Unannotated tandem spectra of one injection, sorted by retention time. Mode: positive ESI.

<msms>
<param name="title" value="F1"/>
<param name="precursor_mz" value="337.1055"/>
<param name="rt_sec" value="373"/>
<peak_mz>111.1180 123.1216 169.1592 188.9928 195.0968 213.0789 216.0630 261.1041 269.1302 272.0182 278.9057 289.1622 293.1964 297.0077 303.7384 304.1290 309.1354 324.1394 324.3422 331.2196 332.0769 332.2265 335.2221 337.1045</peak_mz>
<h>5 6 6 5 7 6 5 6 6 5 5 6 5 6 5 6 6 6 10 7 5 8 5 100</h>
</msms>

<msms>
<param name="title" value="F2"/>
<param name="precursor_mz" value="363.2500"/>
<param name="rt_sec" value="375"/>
<peak_mz>81.0647 144.0074 150.0271 157.0851 163.0614 163.1406 172.9512 202.1275 230.9967 232.9948 248.8757 254.2945 262.0965 265.2540 273.1255 275.1564 297.0964 301.2356 316.8681 333.2912 343.2124 344.2845 345.6902 346.3304 354.2386 354.3019 361.3093 363.2521</peak_mz>
<h>7 9 6 7 10 9 7 6 10 9 10 9 6 7 7 13 6 11 7 7 9 8 7 7 7 8 7 100</h>
</msms>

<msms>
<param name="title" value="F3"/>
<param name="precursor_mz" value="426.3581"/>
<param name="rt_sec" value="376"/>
<peak_mz>85.0273 86.0318 104.1039 144.1074 149.1283 166.0893 177.0222 190.1169 190.9608 219.1344 233.1050 234.1857 247.9279 252.2754 285.2399 311.2138 319.7321 338.2022 358.1295 367.3077 400.8121 406.2784 407.3126 412.7747 424.1827 424.3391 424.3889 426.3600</peak_mz>
<h>22 3 5 5 3 3 4 3 3 5 3 3 4 3 3 4 3 3 3 4 3 5 3 3 3 64 9 100</h>
</msms>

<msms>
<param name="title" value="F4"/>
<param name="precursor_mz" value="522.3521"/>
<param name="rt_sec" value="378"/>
<peak_mz>86.0951 99.1165 104.1087 121.0976 124.9988 162.1095 162.9560 166.0619 180.9485 184.0723 185.0757 224.9350 243.1007 337.0327 339.2942 341.3064 346.2924 373.7291 441.8020 452.1607 463.2351 477.2822 493.1823 493.3230 504.3454 505.3518 520.3384 522.3528</peak_mz>
<h>15 6 21 5 14 8 6 7 5 85 8 5 5 5 8 9 6 6 5 5 7 5 5 4 5 5 6 100</h>
</msms>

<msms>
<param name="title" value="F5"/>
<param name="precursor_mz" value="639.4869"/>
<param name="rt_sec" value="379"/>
<peak_mz>321.2110 322.2200 339.2201 340.2230 357.2301 358.2320 359.2313 375.2433 376.2454 639.4867</peak_mz>
<h>20 5 99 21 100 13 4 33 7 67</h>
</msms>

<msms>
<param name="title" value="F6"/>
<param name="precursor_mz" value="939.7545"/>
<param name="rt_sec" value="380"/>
<peak_mz>321.2118 339.2216 340.2232 345.2381 357.2319 358.2354 375.2428 639.4877 640.4918 641.4926</peak_mz>
<h>9 42 7 9 49 10 21 100 42 8</h>
</msms>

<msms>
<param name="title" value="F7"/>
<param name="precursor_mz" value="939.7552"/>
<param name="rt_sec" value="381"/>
<peak_mz>321.2111 323.2547 339.2219 340.2247 345.2350 357.2319 358.2337 375.2446 639.4883 640.4900 641.4932</peak_mz>
<h>7 4 36 11 6 45 10 25 100 44 11</h>
</msms>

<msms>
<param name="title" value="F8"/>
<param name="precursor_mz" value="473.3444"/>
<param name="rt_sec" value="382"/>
<peak_mz>100.9839 131.0780 135.1163 144.1006 164.0095 171.0468 175.1328 184.0112 192.1480 228.0871 253.0943 262.2558 263.2591 299.2558 351.1978 373.0010 376.2497 390.9662 399.0322 411.1307 428.1961 433.2332 440.7268 442.8452 455.3478 470.3159 471.7090 473.3445</peak_mz>
<h>8 6 6 6 12 7 9 8 10 6 6 6 6 9 5 7 7 5 6 5 8 5 11 7 9 6 6 100</h>
</msms>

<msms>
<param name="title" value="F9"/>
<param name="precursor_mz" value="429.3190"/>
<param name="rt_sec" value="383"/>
<peak_mz>85.0276 91.0565 154.9342 162.1134 163.0675 163.1225 173.0896 188.1204 209.9684 210.0151 215.9509 216.9796 269.1684 280.2622 326.2735 333.2593 335.1865 339.1898 339.2183 340.2177 355.1244 357.0359 373.2216 413.2895 426.3571 427.2644 427.3607 429.3176</peak_mz>
<h>80 11 9 15 8 11 12 10 8 13 9 8 9 8 12 11 14 9 13 12 9 14 8 10 29 11 100 59</h>
</msms>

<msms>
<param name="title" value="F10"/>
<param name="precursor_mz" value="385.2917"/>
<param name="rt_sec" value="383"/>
<peak_mz>85.0827 95.0818 99.0797 101.0591 104.9961 127.0277 129.0894 132.9319 136.0743 147.1102 162.0536 293.2777 296.2903 321.2038 322.2787 332.2339 334.7723 339.2235 341.0234 351.6713 357.2302 359.2411 362.7004 366.3417 368.0071 383.3076 383.3312 385.2941</peak_mz>
<h>7 5 7 7 5 6 9 5 9 7 5 13 12 12 7 7 5 5 7 6 14 5 8 7 5 8 14 100</h>
</msms>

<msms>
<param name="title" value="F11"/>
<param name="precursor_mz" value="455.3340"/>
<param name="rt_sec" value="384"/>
<peak_mz>89.0615 111.1183 149.1283 189.0567 216.0644 222.9383 236.8067 239.2421 255.9341 277.2175 282.2862 283.2747 285.9504 305.1938 313.2746 314.2769 315.2806 333.8597 340.0990 364.6928 379.7431 393.2385 394.2661 422.9796 436.2891 438.7379 439.0043 455.3371</peak_mz>
<h>7 6 5 10 16 9 5 7 5 6 20 9 6 6 100 12 9 5 5 6 5 7 6 5 22 6 6 94</h>
</msms>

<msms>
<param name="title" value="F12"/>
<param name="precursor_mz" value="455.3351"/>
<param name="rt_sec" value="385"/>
<peak_mz>83.0847 95.0928 99.9878 115.0506 154.0203 282.2780 289.1330 299.2571 313.2745 314.2843 330.0340 347.2224 353.2018 356.2175 363.2835 393.2336 397.0870 399.1231 407.4343 426.4006 431.8114 433.0395 436.2825 444.1217 447.1633 453.2872 453.3592 455.3365</peak_mz>
<h>4 3 2 2 3 11 3 4 37 5 2 3 3 2 5 5 3 2 2 2 2 3 11 3 2 7 2 100</h>
</msms>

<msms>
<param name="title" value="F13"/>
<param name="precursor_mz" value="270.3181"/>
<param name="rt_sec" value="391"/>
<peak_mz>83.0853 102.0975 132.9284 147.0318 156.0125 171.0793 179.1812 188.9159 196.9347 207.9920 215.1113 218.0041 224.9432 225.2121 232.9719 240.9095 243.9079 248.9563 249.2399 257.1399 270.3155</peak_mz>
<h>11 6 11 12 6 7 7 9 10 6 6 8 10 8 6 11 7 6 13 6 100</h>
</msms>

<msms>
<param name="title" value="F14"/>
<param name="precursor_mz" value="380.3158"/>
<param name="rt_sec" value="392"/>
<peak_mz>80.9482 95.0864 100.0754 101.0776 103.1222 117.0006 118.0851 133.9691 136.9131 156.1407 179.0865 199.0950 263.2325 264.2142 303.9560 313.2034 315.1639 322.3142 329.2066 357.1176 377.9993 378.3096 380.3118</peak_mz>
<h>4 6 100 16 5 4 18 4 5 5 5 5 8 5 8 5 4 6 5 4 4 7 50</h>
</msms>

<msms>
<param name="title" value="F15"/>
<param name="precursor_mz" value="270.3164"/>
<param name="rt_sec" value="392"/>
<peak_mz>103.0658 141.9678 149.0103 177.0076 190.9953 208.9428 239.1106 247.0251 251.1909 253.1023 270.3131</peak_mz>
<h>9 9 7 8 6 10 7 5 9 6 100</h>
</msms>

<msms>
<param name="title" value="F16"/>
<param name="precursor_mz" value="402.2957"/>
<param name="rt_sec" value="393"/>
<peak_mz>85.0275 97.1006 112.9893 118.0708 119.0928 173.9813 220.1313 232.9248 281.0638 287.2331 341.2643 348.9696 353.9497 367.9955 377.9163 378.0012 400.3434 402.2981</peak_mz>
<h>22 5 5 5 4 5 4 8 4 4 9 4 4 5 4 7 100 25</h>
</msms>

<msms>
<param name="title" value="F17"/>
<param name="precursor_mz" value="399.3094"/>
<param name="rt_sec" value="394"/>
<peak_mz>85.0277 85.1017 95.0900 97.1016 115.0444 168.0040 192.0616 211.1143 227.1098 239.2347 245.1322 272.8973 306.1108 312.8692 331.1848 341.1679 341.2800 347.0017 351.1935 356.9613 358.1327 373.0847 379.7520 380.3263 393.3426 396.9397 397.3506 399.3109</peak_mz>
<h>44 8 9 8 10 9 8 7 9 13 8 7 10 8 7 8 20 11 8 10 10 12 7 9 8 8 13 100</h>
</msms>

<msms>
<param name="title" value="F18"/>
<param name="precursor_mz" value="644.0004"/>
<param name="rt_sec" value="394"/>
<peak_mz>126.0572 127.0387 144.0791 186.0979 207.7892 224.9895 235.0252 243.9339 274.1013 305.0747 319.2224 339.2952 343.8408 364.2724 381.0847 390.9950 404.1875 436.2174 438.8824 451.2680 463.2233 465.3749 555.7215 577.8159 582.0105 625.4814 640.9974 644.0067</peak_mz>
<h>16 8 13 6 10 8 7 7 8 6 6 7 8 7 7 13 8 8 6 7 7 10 7 8 10 8 12 100</h>
</msms>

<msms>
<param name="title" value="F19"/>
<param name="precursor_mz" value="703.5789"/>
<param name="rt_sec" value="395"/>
<peak_mz>184.0742 185.0755 563.5035 566.5588 567.5241 644.0027 703.5778</peak_mz>
<h>100 5 5 8 5 12 24</h>
</msms>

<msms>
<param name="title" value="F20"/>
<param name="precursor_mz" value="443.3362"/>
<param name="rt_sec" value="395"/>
<peak_mz>97.0969 107.0835 116.0666 128.0730 141.0167 151.0754 190.0270 211.1217 276.2693 286.2367 290.0989 290.8898 301.2686 323.2180 327.0479 381.3734 384.2477 391.2841 394.1125 407.0529 409.1573 409.1873 412.1869 425.7404 441.3002 441.3748 441.5026 443.3339</peak_mz>
<h>6 4 7 6 4 5 4 5 5 7 5 5 7 5 5 4 5 5 9 11 5 5 6 7 11 7 6 100</h>
</msms>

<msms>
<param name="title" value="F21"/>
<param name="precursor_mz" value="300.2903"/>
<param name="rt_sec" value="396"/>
<peak_mz>81.0688 83.0845 85.0992 95.0851 96.0870 98.9708 99.0792 109.0963 111.1156 135.1192 149.1257 162.0106 216.9772 221.2104 228.9801 235.0782 239.2325 240.2341 244.9482 249.0178 257.2465 265.2522 282.2870 283.2646 284.2841 292.7144 298.3414 300.2910</peak_mz>
<h>8 11 6 8 7 6 6 8 7 7 7 7 8 9 7 6 6 9 7 6 9 10 9 16 12 9 10 100</h>
</msms>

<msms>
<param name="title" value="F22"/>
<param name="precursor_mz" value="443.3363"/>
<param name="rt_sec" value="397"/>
<peak_mz>93.0489 112.0827 140.9031 141.0176 157.9875 159.1222 161.1018 168.9345 172.9544 177.1060 179.1754 237.0735 247.1803 317.1998 330.1515 331.2053 335.8989 342.0798 353.1989 357.2368 370.6959 410.0889 415.0865 416.8842 423.2875 425.2710 441.2729 443.3356</peak_mz>
<h>4 7 5 5 6 6 6 6 4 4 5 4 5 9 9 5 5 5 6 5 5 5 5 6 6 6 5 100</h>
</msms>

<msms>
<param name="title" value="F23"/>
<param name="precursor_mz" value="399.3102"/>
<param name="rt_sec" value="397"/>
<peak_mz>85.0276 85.0960 86.0310 151.9771 184.0693 205.0233 232.1746 270.1710 282.2184 283.0949 298.2580 310.2257 310.9074 311.2409 311.3020 312.2835 330.8687 331.0791 335.2099 346.9954 348.9915 354.9520 366.0679 366.9992 377.0026 377.9972 379.0097 399.3082</peak_mz>
<h>56 8 12 7 7 8 8 11 9 9 9 10 9 7 7 9 8 9 7 11 10 11 19 18 26 8 9 100</h>
</msms>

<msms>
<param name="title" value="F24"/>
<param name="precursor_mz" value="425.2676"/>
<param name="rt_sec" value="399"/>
<peak_mz>85.0288 86.9825 112.0294 128.1162 129.0783 140.0670 154.9424 175.1498 183.0415 184.0599 189.1585 190.1630 213.0618 230.1620 238.9951 265.2555 283.2673 321.2263 321.2724 330.2209 337.2036 337.2434 367.2869 368.2867 388.0835 410.2362 423.3677 425.2633</peak_mz>
<h>100 9 7 10 10 14 9 8 8 9 12 12 7 8 14 11 8 8 8 7 16 9 11 9 9 8 9 50</h>
</msms>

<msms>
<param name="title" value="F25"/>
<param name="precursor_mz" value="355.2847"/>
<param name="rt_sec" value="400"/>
<peak_mz>81.0703 83.0844 85.0284 95.0844 97.0650 97.1000 103.0415 107.0868 109.1001 123.1174 133.1003 137.1306 149.1305 153.1312 161.1364 165.1332 175.1476 179.1797 184.0713 217.0835 245.2299 246.2284 263.2368 264.2425 331.3007 337.2765 338.2668 355.2861</peak_mz>
<h>17 12 5 6 5 7 5 5 13 13 6 8 9 9 5 4 6 14 4 4 26 10 100 22 9 44 4 52</h>
</msms>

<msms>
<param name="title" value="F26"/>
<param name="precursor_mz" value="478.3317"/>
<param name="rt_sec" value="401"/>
<peak_mz>83.0825 89.0591 104.0884 104.1075 107.0863 155.0048 173.0253 184.0762 293.2270 306.2817 306.3206 307.3123 324.3246 329.7268 335.2058 341.3121 375.1746 393.7663 404.3166 415.2170 431.9321 453.0408 460.3164 462.2945 464.1890 476.2715 476.3753 478.3322</peak_mz>
<h>9 10 9 16 10 20 9 24 9 16 35 18 15 13 8 59 8 10 11 11 8 10 18 10 10 32 15 100</h>
</msms>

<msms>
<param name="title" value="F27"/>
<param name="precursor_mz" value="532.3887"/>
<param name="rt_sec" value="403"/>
<peak_mz>85.0241 107.0857 124.9402 135.1165 176.0392 179.0509 196.0615 198.9771 206.1396 212.9441 213.9634 219.0182 224.0590 247.2340 252.9987 264.2703 337.2149 338.2088 343.1951 344.1920 353.3377 375.0170 375.3132 422.1727 464.6742 467.0928 489.8826 532.3854</peak_mz>
<h>11 12 14 15 11 13 14 12 21 11 11 16 19 11 11 12 17 31 17 11 14 12 12 17 17 21 18 100</h>
</msms>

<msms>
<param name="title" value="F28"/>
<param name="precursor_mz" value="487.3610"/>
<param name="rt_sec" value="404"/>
<peak_mz>89.0571 93.0664 123.1200 130.0884 178.9987 187.0341 193.1181 239.2449 249.1684 280.1780 299.2541 300.2570 309.3117 313.2759 314.2833 317.2261 337.2112 337.2684 338.2125 343.3231 379.2163 416.8772 431.2354 451.1346 451.1718 458.7372 485.2882 487.3585</peak_mz>
<h>3 3 3 3 3 3 4 3 4 3 5 4 4 22 3 3 4 3 4 5 3 4 3 3 3 3 3 100</h>
</msms>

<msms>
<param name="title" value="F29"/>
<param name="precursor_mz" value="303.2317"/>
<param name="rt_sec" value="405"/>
<peak_mz>81.0682 91.0531 96.0908 119.0796 123.0782 123.1154 133.0997 135.0815 145.0999 146.0515 146.1097 147.1161 149.1322 163.1477 173.1305 175.1515 187.1139 191.1017 201.1617 203.1204 212.9137 245.1041 249.1901 267.2093 276.2305 285.2239 301.2095 303.2333</peak_mz>
<h>8 6 7 13 6 7 9 8 14 6 7 7 10 7 10 7 9 6 7 7 8 7 14 6 7 19 7 100</h>
</msms>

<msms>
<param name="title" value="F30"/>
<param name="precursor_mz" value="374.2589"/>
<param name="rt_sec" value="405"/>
<peak_mz>81.0687 82.9472 85.0989 121.1039 123.1175 148.1022 149.0123 163.1218 167.0215 195.1169 195.2149 204.9285 205.0104 263.2341 295.1920 307.9886 313.2425 319.1947 337.0921 337.1669 337.2006 338.2156 349.0053 355.2145 357.1492 372.2868 372.3108 374.2581</peak_mz>
<h>6 6 10 6 5 6 9 7 5 13 8 7 7 29 6 7 8 8 8 7 33 8 6 10 7 6 6 100</h>
</msms>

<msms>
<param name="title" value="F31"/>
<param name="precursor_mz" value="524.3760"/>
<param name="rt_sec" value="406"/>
<peak_mz>86.0956 184.0730 341.3091 524.3718</peak_mz>
<h>5 100 18 41</h>
</msms>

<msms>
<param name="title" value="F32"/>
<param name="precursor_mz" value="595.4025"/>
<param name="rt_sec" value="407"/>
<peak_mz>317.1775 318.1838 335.1894 336.1926 353.2019</peak_mz>
<h>62 13 100 21 7</h>
</msms>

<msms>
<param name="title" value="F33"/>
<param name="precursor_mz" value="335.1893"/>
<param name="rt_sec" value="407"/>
<peak_mz>94.0729 153.9915 154.0105 163.1242 174.9890 178.0082 184.9912 185.0075 190.9975 207.1745 215.0260 225.0013 225.0414 228.0452 237.2619 240.1526 241.1171 252.0353 252.0619 261.0538 294.0923 295.0132 313.7293 317.1687 317.1956 333.1509 333.3226 335.1852</peak_mz>
<h>16 16 21 15 16 15 19 29 16 21 39 15 55 15 20 15 15 18 18 16 18 16 18 27 19 100 36 21</h>
</msms>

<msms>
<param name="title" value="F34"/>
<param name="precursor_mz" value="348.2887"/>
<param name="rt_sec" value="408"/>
<peak_mz>128.9380 139.1145 260.0279 270.0834 275.0782 283.1101 286.1741 301.2220 303.1850 304.1835 305.2384 311.0824 328.1479 335.1971 345.0302 346.3109 348.2852</peak_mz>
<h>3 3 3 3 3 2 3 5 21 2 2 2 4 3 2 2 100</h>
</msms>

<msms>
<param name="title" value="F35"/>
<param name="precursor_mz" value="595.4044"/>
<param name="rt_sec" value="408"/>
<peak_mz>89.0544 98.9840 135.1140 253.1088 302.1505 317.1803 318.1877 319.0938 321.2275 335.1871 336.1916 339.1933 342.1727 344.1695 348.2780 364.2561 374.7771 377.0911 397.2523 507.2921 513.6050 529.2764 544.0641 574.5084 592.3101 593.3524 593.5098 595.4030</peak_mz>
<h>6 8 10 6 6 62 18 7 8 100 31 10 7 9 6 7 7 6 7 6 7 7 6 6 7 7 9 6</h>
</msms>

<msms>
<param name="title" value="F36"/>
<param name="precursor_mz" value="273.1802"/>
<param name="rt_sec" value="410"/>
<peak_mz>106.0860 112.1184 154.9300 229.2147 230.2091 231.2163 244.0025 247.2219 248.2104 258.1185 270.1358 273.1828</peak_mz>
<h>5 6 5 4 6 5 6 8 6 6 7 100</h>
</msms>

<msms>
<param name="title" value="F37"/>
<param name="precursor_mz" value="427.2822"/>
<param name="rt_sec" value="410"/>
<peak_mz>85.0263 116.0715 120.0777 137.1349 138.0479 144.1083 157.0363 189.0025 199.0310 222.1950 226.9510 261.2213 303.1827 318.1897 319.3008 321.1935 326.1936 355.3171 358.1933 367.2772 369.2905 370.3004 411.3423 424.3322 425.1959 425.2511 425.3538 427.2842</peak_mz>
<h>16 8 12 7 6 9 8 5 5 6 6 8 12 6 6 9 11 7 6 6 6 8 8 7 6 7 8 100</h>
</msms>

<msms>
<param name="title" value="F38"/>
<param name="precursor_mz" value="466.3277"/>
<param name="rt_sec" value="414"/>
<peak_mz>83.0837 108.0855 111.1168 123.1178 140.0666 155.0088 173.0094 205.1006 215.1390 217.1900 269.0765 294.3172 295.3131 307.1749 312.3238 327.2928 340.2848 367.2119 392.2932 393.2924 408.3850 421.8378 436.8311 445.2948 448.3299 451.3134 464.2813 466.3309</peak_mz>
<h>5 5 6 5 5 10 10 6 5 4 5 30 13 6 9 5 4 4 6 8 4 5 8 5 5 6 4 100</h>
</msms>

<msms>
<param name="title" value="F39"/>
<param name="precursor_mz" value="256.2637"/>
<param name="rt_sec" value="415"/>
<peak_mz>83.0815 88.0422 88.0770 102.0937 119.0859 130.1267 146.9777 154.0911 157.9786 162.1132 189.0039 189.9960 191.0424 195.1360 196.9191 204.1104 236.9537 237.1278 237.2253 256.2659</peak_mz>
<h>13 8 8 6 5 7 7 7 5 6 6 5 10 9 9 9 8 8 9 100</h>
</msms>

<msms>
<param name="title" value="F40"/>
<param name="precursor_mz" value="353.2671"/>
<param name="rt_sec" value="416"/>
<peak_mz>97.0338 109.0988 113.0276 131.0017 149.0005 165.0356 167.0291 184.0715 184.1030 205.1910 211.9742 231.1373 233.0891 247.9239 264.2616 288.9963 292.9933 297.2732 313.2963 321.2353 329.1162 331.3052 332.2118 332.2999 335.7508 338.3286 351.2620 353.2665</peak_mz>
<h>3 2 3 3 3 3 4 9 3 2 3 2 3 2 3 2 4 3 2 4 3 11 3 6 2 3 5 100</h>
</msms>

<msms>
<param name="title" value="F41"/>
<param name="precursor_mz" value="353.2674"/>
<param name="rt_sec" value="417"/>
<peak_mz>107.0806 112.0280 116.0732 146.0645 149.0130 169.1578 184.0747 184.9671 191.0148 192.0962 212.0703 226.9486 227.1373 255.7183 257.2673 268.1166 273.1355 280.9755 311.1823 313.2024 313.2412 315.1879 329.2025 331.3000 332.2111 334.3069 347.1792 353.2673</peak_mz>
<h>5 6 5 5 6 6 10 5 5 7 5 4 5 8 7 5 4 4 8 5 5 4 6 9 5 6 5 100</h>
</msms>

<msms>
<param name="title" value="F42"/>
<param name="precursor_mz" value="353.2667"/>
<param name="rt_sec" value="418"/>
<peak_mz>78.0031 117.0696 135.0857 144.9768 147.0688 154.9860 174.9903 184.0824 185.0105 186.9819 187.1455 228.9404 288.9871 311.1518 311.1866 312.1985 313.1532 313.2177 328.1637 329.1630 329.2036 330.1716 331.1546 331.3133 337.7765 338.3453 351.2570 353.2695</peak_mz>
<h>9 12 7 12 10 7 13 9 15 10 9 11 9 11 16 24 8 8 9 23 12 11 12 12 8 20 15 100</h>
</msms>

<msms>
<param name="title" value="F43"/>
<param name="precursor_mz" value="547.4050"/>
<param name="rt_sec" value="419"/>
<peak_mz>86.0975 104.1067 146.9821 279.1217 293.1746 294.1786 311.1874 312.1950 329.1991 330.2004 341.3003 347.2191 444.2561 487.2840 488.2876 545.3734 547.4044</peak_mz>
<h>6 8 12 5 18 10 96 26 100 9 10 4 5 25 10 6 21</h>
</msms>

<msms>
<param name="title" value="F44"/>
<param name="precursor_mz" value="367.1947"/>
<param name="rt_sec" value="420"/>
<peak_mz>76.0388 109.1001 117.0725 121.0984 128.9844 131.0855 149.1292 155.0124 155.0638 181.0569 188.0299 191.0367 217.1243 219.0720 231.0691 245.0838 255.0857 268.8666 290.0964 299.1935 308.2911 309.2783 329.2374 350.2288 364.9848 365.1365 365.3432 367.1970</peak_mz>
<h>4 4 7 4 4 4 6 4 6 5 8 4 5 4 5 4 4 5 4 5 4 4 4 5 5 4 4 100</h>
</msms>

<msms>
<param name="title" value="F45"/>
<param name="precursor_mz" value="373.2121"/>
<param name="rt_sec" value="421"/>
<peak_mz>93.0648 143.0882 157.0991 176.0931 250.9089 311.1940 312.3222 329.0796 329.2114 330.2447 348.9806 350.0054 350.2492 350.7735 359.3587 371.1761 373.2125</peak_mz>
<h>5 4 4 5 6 4 4 4 4 6 4 6 4 4 5 3 100</h>
</msms>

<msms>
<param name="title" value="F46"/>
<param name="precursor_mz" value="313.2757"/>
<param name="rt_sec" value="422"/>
<peak_mz>85.1000 95.0719 103.0788 149.0588 189.0527 219.0740 245.0271 245.1060 258.2527 275.2519 291.1609 295.2273 296.2627 311.2728 313.2724</peak_mz>
<h>6 4 5 8 6 5 4 4 4 9 5 4 7 4 100</h>
</msms>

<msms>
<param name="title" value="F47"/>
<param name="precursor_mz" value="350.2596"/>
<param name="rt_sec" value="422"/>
<peak_mz>83.0863 99.0804 112.0298 120.0103 121.0322 121.1023 132.9606 149.0123 193.0405 193.0745 223.0470 231.0862 231.1419 239.2381 261.2395 273.0827 275.1848 277.0981 295.1870 308.1605 313.2133 313.2737 314.2738 329.1630 331.2140 332.2210 334.1168 350.2600</peak_mz>
<h>5 4 7 4 7 5 4 13 5 5 13 5 9 5 6 5 5 6 7 6 8 23 13 11 44 14 4 100</h>
</msms>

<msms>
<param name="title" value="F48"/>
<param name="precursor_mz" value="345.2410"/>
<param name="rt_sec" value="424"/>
<peak_mz>76.0391 97.1041 119.0200 149.0147 159.0268 164.9870 184.0767 213.0475 217.0517 222.1575 234.9044 239.2305 249.0790 250.0311 255.0518 287.2337 289.1327 297.8355 313.2802 315.2397 317.2070 323.0107 324.1646 329.2599 333.6817 343.1356 343.1954 345.2399</peak_mz>
<h>3 3 3 7 3 4 3 5 3 3 3 3 4 5 3 3 3 3 4 4 4 3 3 3 3 3 14 100</h>
</msms>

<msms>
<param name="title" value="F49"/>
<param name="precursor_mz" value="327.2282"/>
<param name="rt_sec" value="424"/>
<peak_mz>79.0519 133.0924 141.1239 167.0724 181.1624 191.1836 206.0769 214.0570 239.2439 255.0610 271.0510 271.1107 286.2770 294.8947 317.1921 325.2009 327.2285</peak_mz>
<h>10 14 9 8 6 9 7 7 6 8 7 6 6 6 6 7 100</h>
</msms>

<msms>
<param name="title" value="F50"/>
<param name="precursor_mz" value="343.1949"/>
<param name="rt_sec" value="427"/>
<peak_mz>85.0250 92.9891 102.0240 110.0597 130.0537 137.1296 174.8976 189.0494 203.0376 211.0964 216.0353 224.1241 237.1000 237.1496 249.2175 252.2006 253.1654 287.0279 305.1377 327.1455 341.1870 341.2599 343.1958</peak_mz>
<h>9 7 11 9 7 10 8 9 9 8 7 7 7 8 6 7 12 6 6 6 6 11 100</h>
</msms>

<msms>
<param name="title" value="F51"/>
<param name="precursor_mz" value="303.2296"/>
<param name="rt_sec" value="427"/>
<peak_mz>93.0695 95.0834 104.0093 107.0698 109.0757 119.0861 121.0977 129.0625 133.0990 143.0792 149.1002 151.1462 153.0908 175.1154 177.1438 191.1768 193.1600 208.1466 213.9759 242.1317 249.1916 257.1073 257.1699 261.1861 270.1305 278.2295 287.1556 303.2309</peak_mz>
<h>5 5 4 4 4 4 7 4 6 4 4 5 4 4 4 4 4 8 5 3 5 3 5 4 4 5 4 100</h>
</msms>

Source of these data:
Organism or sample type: Homo sapiens
Instrument: impact
Preparation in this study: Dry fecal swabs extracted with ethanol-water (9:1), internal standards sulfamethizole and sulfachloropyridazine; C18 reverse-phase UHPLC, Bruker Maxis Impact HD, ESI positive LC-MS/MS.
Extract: ethanol-water (9:1)
Method: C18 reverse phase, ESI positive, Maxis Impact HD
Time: day 6
Material: feces
Clinical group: healthy
Data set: Malawi Legume Study
Accession: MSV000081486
